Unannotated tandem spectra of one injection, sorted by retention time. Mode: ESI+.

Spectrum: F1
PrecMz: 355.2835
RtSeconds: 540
moz: [85.0526, 120.1136, 153.1073, 161.0944, 225.1140, 269.0650, 269.2542, 327.2244, 338.1262, 355.2849]
ab: [243, 191, 279, 187, 183, 227, 179, 187, 318, 999]

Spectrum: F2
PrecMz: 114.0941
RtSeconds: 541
moz: [91.0011, 102.9580, 108.8904, 114.0935]
ab: [250, 154, 235, 999]

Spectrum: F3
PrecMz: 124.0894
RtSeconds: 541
moz: [94.0990, 94.9823, 110.0989, 124.0895]
ab: [30, 33, 32, 999]

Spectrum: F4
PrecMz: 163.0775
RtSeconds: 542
moz: [101.1048, 105.0351, 107.0624, 119.9547, 120.0244, 121.1048, 163.0795]
ab: [256, 466, 256, 227, 67, 189, 999]

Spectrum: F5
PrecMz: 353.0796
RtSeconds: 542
moz: [115.0742, 139.1222, 212.1507, 223.1470, 237.2111, 284.2898, 310.3044, 351.1772, 351.2186, 351.2436]
ab: [639, 649, 649, 889, 589, 609, 599, 999, 899, 619]

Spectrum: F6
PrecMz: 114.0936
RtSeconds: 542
moz: [113.1102, 114.0931, 114.1188, 114.1379]
ab: [118, 999, 132, 44]

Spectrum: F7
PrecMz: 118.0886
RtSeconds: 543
moz: [100.0761, 118.0882]
ab: [45, 999]

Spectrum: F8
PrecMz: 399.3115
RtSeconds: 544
moz: [98.0935, 137.1319, 190.9038, 231.0853, 254.2469, 296.2885, 337.1172, 360.3340, 396.3633, 399.3117]
ab: [84, 80, 75, 75, 86, 78, 69, 68, 69, 999]

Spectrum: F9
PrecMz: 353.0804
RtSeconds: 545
moz: [153.0481, 153.1072, 176.9788, 187.1567, 230.1401, 294.1193, 338.2685, 351.1201, 351.2169, 353.0765]
ab: [605, 547, 567, 403, 384, 509, 701, 413, 999, 711]

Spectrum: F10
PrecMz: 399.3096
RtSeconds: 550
moz: [190.8984, 267.1645, 337.1008, 339.1105, 341.2406, 341.8320, 357.1376, 359.9116, 397.3217, 399.3119]
ab: [103, 93, 152, 105, 96, 96, 121, 103, 94, 999]

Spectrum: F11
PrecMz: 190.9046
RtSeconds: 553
moz: [118.8426, 129.0559, 163.0988, 176.1127, 190.9010]
ab: [714, 999, 660, 714, 589]

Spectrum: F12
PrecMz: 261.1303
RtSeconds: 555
moz: [99.0428, 159.0871, 159.9712, 165.1438, 184.0966, 184.9850, 209.8927, 220.8733, 235.0942, 238.7689]
ab: [898, 651, 637, 811, 681, 594, 681, 999, 782, 927]

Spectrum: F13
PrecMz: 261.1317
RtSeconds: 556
moz: [80.9474, 116.0571, 179.7798, 192.8781, 259.1225, 261.1325]
ab: [152, 147, 24, 99, 102, 999]

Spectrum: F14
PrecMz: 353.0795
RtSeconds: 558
moz: [89.0585, 101.0609, 141.1034, 223.2065, 276.2534, 277.1395, 289.2279, 351.0965, 351.1786, 351.2142]
ab: [493, 419, 459, 371, 439, 385, 371, 446, 668, 999]

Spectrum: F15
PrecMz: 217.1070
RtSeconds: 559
moz: [118.9684, 180.9600, 183.1028, 201.0827, 202.9587, 215.1231, 217.1071]
ab: [284, 34, 301, 199, 34, 227, 999]

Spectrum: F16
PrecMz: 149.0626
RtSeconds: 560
moz: [80.9475, 105.0365, 115.9652, 116.9713, 118.9684, 149.0625]
ab: [95, 332, 183, 193, 187, 999]

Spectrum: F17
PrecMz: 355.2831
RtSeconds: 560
moz: [163.0837, 205.1252, 205.1964, 303.7980, 310.3116, 313.0558, 314.9791, 339.3411, 353.1972, 355.2833]
ab: [100, 113, 144, 127, 109, 123, 111, 107, 100, 999]

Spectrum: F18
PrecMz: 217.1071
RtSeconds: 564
moz: [109.1103, 115.0975, 142.0872, 151.9484, 157.0230, 190.1380, 217.1078]
ab: [174, 213, 192, 204, 116, 152, 999]

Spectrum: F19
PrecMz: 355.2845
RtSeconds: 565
moz: [154.0829, 169.0893, 196.1355, 235.1277, 283.1692, 299.1592, 308.2977, 314.1927, 320.3356, 355.2868]
ab: [124, 126, 143, 131, 136, 112, 136, 112, 139, 999]

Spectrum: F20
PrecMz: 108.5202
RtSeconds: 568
moz: [107.9694, 108.0913]
ab: [584, 999]

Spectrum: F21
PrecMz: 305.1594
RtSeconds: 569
moz: [113.0722, 135.9565, 162.9491, 227.2306, 236.9173, 255.9041, 277.0501, 287.1930, 303.1421, 305.1573]
ab: [308, 205, 243, 163, 201, 173, 224, 247, 229, 999]

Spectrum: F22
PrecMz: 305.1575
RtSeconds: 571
moz: [168.7959, 170.9177, 199.1084, 219.0648, 264.9009, 265.0692, 265.1436, 282.9035, 303.2400, 305.1601]
ab: [289, 267, 299, 305, 256, 262, 262, 315, 289, 999]

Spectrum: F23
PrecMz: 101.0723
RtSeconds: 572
moz: [85.0652, 101.0725]
ab: [428, 999]

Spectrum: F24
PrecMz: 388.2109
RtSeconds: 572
moz: [110.0694, 132.1152, 148.0748, 163.1111, 179.1057, 307.1566, 328.2672, 372.1940, 386.2943, 388.2058]
ab: [548, 731, 670, 573, 560, 646, 670, 609, 877, 999]

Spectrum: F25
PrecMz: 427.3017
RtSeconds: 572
moz: [117.0891, 124.0800, 225.0806, 273.0439, 363.8050, 409.2436, 424.9783, 425.2413, 425.2852, 427.3013]
ab: [276, 276, 306, 271, 296, 267, 267, 301, 427, 999]

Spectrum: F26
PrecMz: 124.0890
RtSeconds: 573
moz: [84.0763, 124.0894]
ab: [48, 999]

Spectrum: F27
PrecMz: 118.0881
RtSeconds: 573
moz: [110.0152, 110.0736, 118.0889]
ab: [114, 63, 999]

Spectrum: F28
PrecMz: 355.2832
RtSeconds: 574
moz: [162.1402, 196.9013, 205.1217, 233.1925, 269.1362, 310.3185, 311.1656, 353.2366, 353.7412, 355.2819]
ab: [104, 159, 134, 112, 119, 95, 100, 112, 89, 999]

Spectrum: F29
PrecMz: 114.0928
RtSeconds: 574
moz: [90.0025, 107.8823, 114.0943]
ab: [313, 25, 999]

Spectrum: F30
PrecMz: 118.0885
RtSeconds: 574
moz: [100.1118, 118.0885]
ab: [170, 999]

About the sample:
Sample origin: Homo sapiens
Acquired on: maXis
Preparation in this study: Swab samples, reversed-phase C18 column, positive ion mode LC-MS on a maXis qTOF instrument.
Method: C18 column, positive mode, maXis
Material: swab, eye
Data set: Surferbiome Morocco
MassIVE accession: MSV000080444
